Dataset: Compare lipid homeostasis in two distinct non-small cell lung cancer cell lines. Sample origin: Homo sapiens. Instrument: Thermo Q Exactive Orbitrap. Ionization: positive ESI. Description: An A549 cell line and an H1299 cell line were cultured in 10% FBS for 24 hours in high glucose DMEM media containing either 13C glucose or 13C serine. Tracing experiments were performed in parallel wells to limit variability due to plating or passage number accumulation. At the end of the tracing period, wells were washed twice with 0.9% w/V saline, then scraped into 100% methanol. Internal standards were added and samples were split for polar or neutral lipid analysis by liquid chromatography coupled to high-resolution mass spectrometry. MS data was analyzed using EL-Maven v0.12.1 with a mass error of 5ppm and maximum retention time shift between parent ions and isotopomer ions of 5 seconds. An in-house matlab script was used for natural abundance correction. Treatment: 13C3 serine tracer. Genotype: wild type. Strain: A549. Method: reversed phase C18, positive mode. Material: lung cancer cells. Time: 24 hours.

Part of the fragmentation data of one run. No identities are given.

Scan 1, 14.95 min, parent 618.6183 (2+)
High (> 20 %): [250.2524, 264.2678]
Mid (5–20 %): [91.9916, 252.2670, 268.2633, 282.2780]
Low (≤ 5 %): [82.0648, 238.2529, 466.4694]

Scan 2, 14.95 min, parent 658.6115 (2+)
High (> 20 %): [658.6092]
Mid (5–20 %): [88.7934, 89.0593, 359.3124, 484.9431]
Low (≤ 5 %): [68.1478, 94.2239, 119.7798, 142.7614, 193.0302, 215.2757, 296.4236, 410.5999, 629.1644]

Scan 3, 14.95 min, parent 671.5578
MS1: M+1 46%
High (> 20 %): [671.5536]
Mid (5–20 %): [57.8947, 83.8804, 301.0542, 323.7168, 389.3011, 419.6715, 453.6829, 572.0710, 649.1880]

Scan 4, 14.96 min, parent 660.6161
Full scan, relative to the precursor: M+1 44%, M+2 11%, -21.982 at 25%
High (> 20 %): [155.0182, 171.0138, 391.3042, 643.5867, 660.6169]
Mid (5–20 %): [153.0028]
Low (≤ 5 %): [577.9155]

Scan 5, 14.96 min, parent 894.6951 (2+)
High (> 20 %): [184.0730]
Mid (5–20 %): [86.0963]

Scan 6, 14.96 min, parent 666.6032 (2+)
High (> 20 %): [69.0697, 81.0696, 83.0853, 95.0852, 97.1012, 100.1119, 121.1013, 264.2679, 339.2891, 367.3198, 631.5660]
Mid (5–20 %): [55.0545, 67.0545, 135.1163]

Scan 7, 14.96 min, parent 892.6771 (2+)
High (> 20 %): [86.0962, 146.9818, 709.6003, 892.6710]
Mid (5–20 %): [72.4863, 93.2528, 117.7077, 125.0846, 131.0658, 144.6151, 222.4161, 299.9726, 300.4423, 416.2686]

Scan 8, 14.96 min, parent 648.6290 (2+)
High (> 20 %): [252.2681, 264.2678]
Mid (5–20 %): [88.7737, 262.2524, 271.8464, 282.2787, 506.5729]
Low (≤ 5 %): [50.8018, 54.7036, 79.4276, 80.6721, 81.7236, 105.9499]

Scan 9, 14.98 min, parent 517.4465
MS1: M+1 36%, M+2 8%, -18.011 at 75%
High (> 20 %): [60.9960, 101.0656, 315.0332, 392.6600, 466.5677]

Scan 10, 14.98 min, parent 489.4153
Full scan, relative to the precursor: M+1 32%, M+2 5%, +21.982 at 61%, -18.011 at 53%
High (> 20 %): [54.0394, 164.0876, 170.9947, 172.2009, 196.1915, 226.0982, 372.8752, 483.3065]

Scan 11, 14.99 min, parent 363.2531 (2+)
High (> 20 %): [57.0700, 149.0231]

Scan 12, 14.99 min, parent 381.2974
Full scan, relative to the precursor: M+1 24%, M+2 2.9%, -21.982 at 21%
High (> 20 %): [88.9870, 195.8210, 381.2937]
Mid (5–20 %): [91.9991, 264.2771]

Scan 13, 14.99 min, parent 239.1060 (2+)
High (> 20 %): [239.1056]
Mid (5–20 %): [131.1177]
Low (≤ 5 %): [80.9477, 88.0755, 89.0469, 89.0596, 96.0045, 112.0993, 123.0803, 137.0967, 152.0376, 181.0842, 182.4916, 225.0421]

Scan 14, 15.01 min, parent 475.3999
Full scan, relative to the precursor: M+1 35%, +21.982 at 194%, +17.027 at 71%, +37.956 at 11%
High (> 20 %): [64.9776, 72.0205, 100.9252, 115.1465, 137.0566, 171.0136, 260.9309, 265.1271, 357.1463]

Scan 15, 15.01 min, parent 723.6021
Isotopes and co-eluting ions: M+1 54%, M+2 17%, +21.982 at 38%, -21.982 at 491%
High (> 20 %): [723.5986]
Mid (5–20 %): [53.9069, 56.0857, 64.9967, 236.9005, 331.6688, 429.3080]

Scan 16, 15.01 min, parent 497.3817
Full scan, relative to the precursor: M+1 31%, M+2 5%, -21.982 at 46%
High (> 20 %): [84.0780, 85.0665, 85.9466, 87.1091, 135.0206, 162.0034, 163.9863, 222.0396, 497.3800]

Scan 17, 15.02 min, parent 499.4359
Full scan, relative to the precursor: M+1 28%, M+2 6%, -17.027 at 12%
High (> 20 %): [171.0136]
Mid (5–20 %): [153.0027, 155.0186, 223.1175, 239.1121, 391.3052, 475.3994]

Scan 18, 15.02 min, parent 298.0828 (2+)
High (> 20 %): [300.0616]
Mid (5–20 %): [282.0508, 284.0299]
Low (≤ 5 %): [267.9980]

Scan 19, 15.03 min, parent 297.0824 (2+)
High (> 20 %): [299.0610]
Mid (5–20 %): [281.0502, 283.0298]

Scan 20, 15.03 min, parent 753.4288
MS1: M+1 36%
High (> 20 %): [98.0617, 353.1871, 435.8703, 437.7646]

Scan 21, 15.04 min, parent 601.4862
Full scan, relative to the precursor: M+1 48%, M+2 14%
High (> 20 %): [214.9849, 229.0010, 601.4808]
Mid (5–20 %): [57.0698, 97.0963, 124.9014, 167.2050, 174.1066, 197.0121, 198.9910, 213.0061, 283.0833, 319.7272, 412.3537]

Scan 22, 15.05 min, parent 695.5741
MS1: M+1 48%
High (> 20 %): [272.7002, 321.6942, 327.2275, 335.2430, 695.5772]
Mid (5–20 %): [84.0186, 142.0137, 187.8727, 213.9853]

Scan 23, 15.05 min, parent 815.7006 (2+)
High (> 20 %): [184.0728]
Mid (5–20 %): [86.0963, 120.9663, 211.0075]

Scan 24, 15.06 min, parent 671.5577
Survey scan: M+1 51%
High (> 20 %): [126.9887, 174.1042, 671.5579]
Mid (5–20 %): [82.8970, 102.8722, 287.8755]

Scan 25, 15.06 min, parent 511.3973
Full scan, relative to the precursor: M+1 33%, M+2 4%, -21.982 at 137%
High (> 20 %): [51.9243, 63.0902, 103.0801, 130.9492, 173.9868, 174.0176, 187.1034, 234.1566, 511.3985]

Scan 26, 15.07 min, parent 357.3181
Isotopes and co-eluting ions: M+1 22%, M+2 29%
High (> 20 %): [95.0157]
Mid (5–20 %): [61.0105, 77.0051, 105.0364]
Low (≤ 5 %): [79.0206, 93.0364, 131.0882]

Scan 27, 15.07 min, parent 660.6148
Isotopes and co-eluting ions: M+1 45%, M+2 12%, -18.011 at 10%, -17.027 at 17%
High (> 20 %): [153.0032, 155.0182, 171.0137, 391.3047]
Mid (5–20 %): [643.5859]
Low (≤ 5 %): [407.2984, 646.5126, 660.6154]

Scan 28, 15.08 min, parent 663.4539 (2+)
High (> 20 %): [383.1379, 439.2017, 495.2642, 551.3247]
Mid (5–20 %): [57.0699, 71.0798, 83.4296, 83.9588, 88.9651, 200.4767, 264.2691, 265.2708, 381.3815, 540.7892]

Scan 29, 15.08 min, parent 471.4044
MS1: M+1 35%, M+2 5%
High (> 20 %): [153.0394, 167.0185, 169.0342, 185.0293, 237.1328, 405.3218]
Mid (5–20 %): [151.0236, 171.0134, 253.1278]
Low (≤ 5 %): [153.0019, 207.1400, 353.0767, 380.9942]

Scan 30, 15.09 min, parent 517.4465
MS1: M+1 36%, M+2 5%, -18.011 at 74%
High (> 20 %): [171.0137, 295.9346, 356.2784, 407.1582]

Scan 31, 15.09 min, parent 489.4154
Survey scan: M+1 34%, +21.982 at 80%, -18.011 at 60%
High (> 20 %): [54.9213, 65.9059, 116.8557, 151.1577, 462.0729]

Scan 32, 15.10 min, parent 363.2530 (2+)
High (> 20 %): [57.0701, 149.0231]

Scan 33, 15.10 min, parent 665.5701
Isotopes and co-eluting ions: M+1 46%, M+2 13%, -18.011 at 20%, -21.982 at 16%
High (> 20 %): [91.9974, 100.1120, 148.8688, 381.3810, 383.3978, 384.3235, 647.6391, 665.5670]
Mid (5–20 %): [53.8961, 53.9128, 139.8775, 198.8000, 268.2028]

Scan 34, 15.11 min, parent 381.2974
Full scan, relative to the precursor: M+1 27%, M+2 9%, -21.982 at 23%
High (> 20 %): [381.2958]
Mid (5–20 %): [82.8751, 114.1136, 355.2527]

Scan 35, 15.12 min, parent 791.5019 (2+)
High (> 20 %): [58.1152, 60.2161, 65.0851, 67.0544, 94.6803, 97.1011, 98.1103, 109.1012, 121.1010, 440.3442, 535.9679, 606.5514]

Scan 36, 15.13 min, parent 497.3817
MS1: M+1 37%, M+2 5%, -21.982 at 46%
High (> 20 %): [55.0342, 91.9972, 137.0950, 226.9252, 461.3590, 497.3796]

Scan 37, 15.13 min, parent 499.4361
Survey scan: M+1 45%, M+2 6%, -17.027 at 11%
High (> 20 %): [171.0137]
Mid (5–20 %): [153.0032, 155.0188, 223.1163, 239.1126, 391.3084, 475.3980]

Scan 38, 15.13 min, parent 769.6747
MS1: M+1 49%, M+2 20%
High (> 20 %): [198.9895, 213.0055, 214.9863, 229.0019, 232.9948, 253.2937, 606.4751, 769.6637]
Mid (5–20 %): [116.1271, 123.1167, 161.9331, 302.7709, 435.4025]

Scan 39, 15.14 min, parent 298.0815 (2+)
High (> 20 %): [300.0616]
Mid (5–20 %): [282.0505, 284.0304]

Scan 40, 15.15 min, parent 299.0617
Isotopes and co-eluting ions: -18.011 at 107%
High (> 20 %): [283.0488, 285.0273, 299.0614]
Mid (5–20 %): [57.0699, 64.0226, 73.0465, 89.0215, 91.0572, 151.0784, 161.0602, 227.0403, 268.9955, 281.0597]

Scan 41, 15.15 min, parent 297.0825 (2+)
High (> 20 %): [299.0610]
Mid (5–20 %): [281.0502, 283.0298]

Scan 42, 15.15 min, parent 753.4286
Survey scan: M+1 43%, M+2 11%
High (> 20 %): [59.5826, 59.6346, 77.3731, 78.7553, 79.9701, 103.2317, 370.2954, 628.5704]

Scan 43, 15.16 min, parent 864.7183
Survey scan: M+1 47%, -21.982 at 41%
High (> 20 %): [91.9979, 864.7111]
Mid (5–20 %): [67.0539, 344.2982, 800.5803]

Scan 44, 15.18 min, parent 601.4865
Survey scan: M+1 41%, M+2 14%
High (> 20 %): [197.0125, 198.9896, 213.0062, 214.9852, 229.0008, 247.0111, 601.4832]
Mid (5–20 %): [91.9911, 92.0336, 125.8706, 189.2209, 289.1347, 377.8054, 412.3494]

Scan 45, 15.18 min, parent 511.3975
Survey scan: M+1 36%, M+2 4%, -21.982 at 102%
High (> 20 %): [51.3421, 62.3027, 229.3535, 272.6937, 375.5300]

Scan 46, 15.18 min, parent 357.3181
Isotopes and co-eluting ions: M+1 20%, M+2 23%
High (> 20 %): [95.0158]
Mid (5–20 %): [61.0105, 75.0258, 77.0052, 105.0365]
Low (≤ 5 %): [117.0727, 123.0416]

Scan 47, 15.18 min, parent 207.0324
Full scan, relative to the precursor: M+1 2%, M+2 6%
High (> 20 %): [52.0350, 60.0556, 64.9776, 65.9995, 103.0013, 119.0854, 143.8782, 207.0326]

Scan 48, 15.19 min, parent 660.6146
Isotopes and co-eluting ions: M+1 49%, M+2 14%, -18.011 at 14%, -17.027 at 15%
High (> 20 %): [153.0030, 155.0185, 171.0137, 391.3040]
Mid (5–20 %): [264.2680, 643.5884]
Low (≤ 5 %): [381.8436, 407.2979, 567.7351]

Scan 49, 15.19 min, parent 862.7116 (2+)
High (> 20 %): [862.7095]
Mid (5–20 %): [91.9910, 119.5006, 171.2135, 174.1803, 188.4705, 210.8510, 221.8362, 239.6416, 240.0320, 258.2934, 399.6737, 513.0738, 635.8912]

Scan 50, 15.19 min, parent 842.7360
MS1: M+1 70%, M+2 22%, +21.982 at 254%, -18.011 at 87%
High (> 20 %): [266.2748]
Mid (5–20 %): [91.8863, 120.8603, 184.0727, 193.8874, 253.2714, 264.2663, 284.2864, 294.3046, 433.1298, 587.5291, 699.6806, 831.8912]
Low (≤ 5 %): [68.0445]

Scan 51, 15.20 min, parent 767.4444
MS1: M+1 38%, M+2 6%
High (> 20 %): [69.0700, 95.0857, 161.8667, 220.7906]

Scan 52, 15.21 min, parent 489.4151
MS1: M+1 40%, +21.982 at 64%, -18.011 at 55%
High (> 20 %): [53.9983, 91.9913, 277.2402, 489.4078]

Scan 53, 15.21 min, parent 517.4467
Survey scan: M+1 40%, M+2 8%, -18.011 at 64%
High (> 20 %): [117.0491, 139.9202, 193.8097, 356.0280, 501.8899]

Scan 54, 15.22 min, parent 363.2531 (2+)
High (> 20 %): [57.0700, 149.0231]

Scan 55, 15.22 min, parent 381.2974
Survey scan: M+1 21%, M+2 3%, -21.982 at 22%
High (> 20 %): [58.9952, 68.0034, 159.0068, 300.0681, 305.8423, 381.2944]

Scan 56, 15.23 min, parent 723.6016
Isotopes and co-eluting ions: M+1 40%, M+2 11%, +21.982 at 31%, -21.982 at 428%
High (> 20 %): [723.5982]
Mid (5–20 %): [91.9908, 290.7740, 319.6794, 339.1236, 409.9730, 436.3873, 505.5442, 589.4540]

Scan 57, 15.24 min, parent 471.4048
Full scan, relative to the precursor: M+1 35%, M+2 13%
High (> 20 %): [151.0235, 153.0395, 167.0189, 169.0344, 185.0296, 237.1327, 405.3195]
Mid (5–20 %): [155.0191, 171.0139, 235.1170, 253.1288]
Low (≤ 5 %): [135.0292, 153.0037, 308.2702]

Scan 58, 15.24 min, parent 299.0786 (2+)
High (> 20 %): [301.0587]
Mid (5–20 %): [283.0481, 285.0274]

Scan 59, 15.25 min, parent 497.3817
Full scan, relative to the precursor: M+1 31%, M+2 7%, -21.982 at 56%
High (> 20 %): [56.0039, 66.9762, 77.9365, 89.0688, 272.2189, 356.9158, 497.3794]

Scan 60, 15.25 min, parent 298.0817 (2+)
High (> 20 %): [300.0616]
Mid (5–20 %): [282.0506, 284.0303]
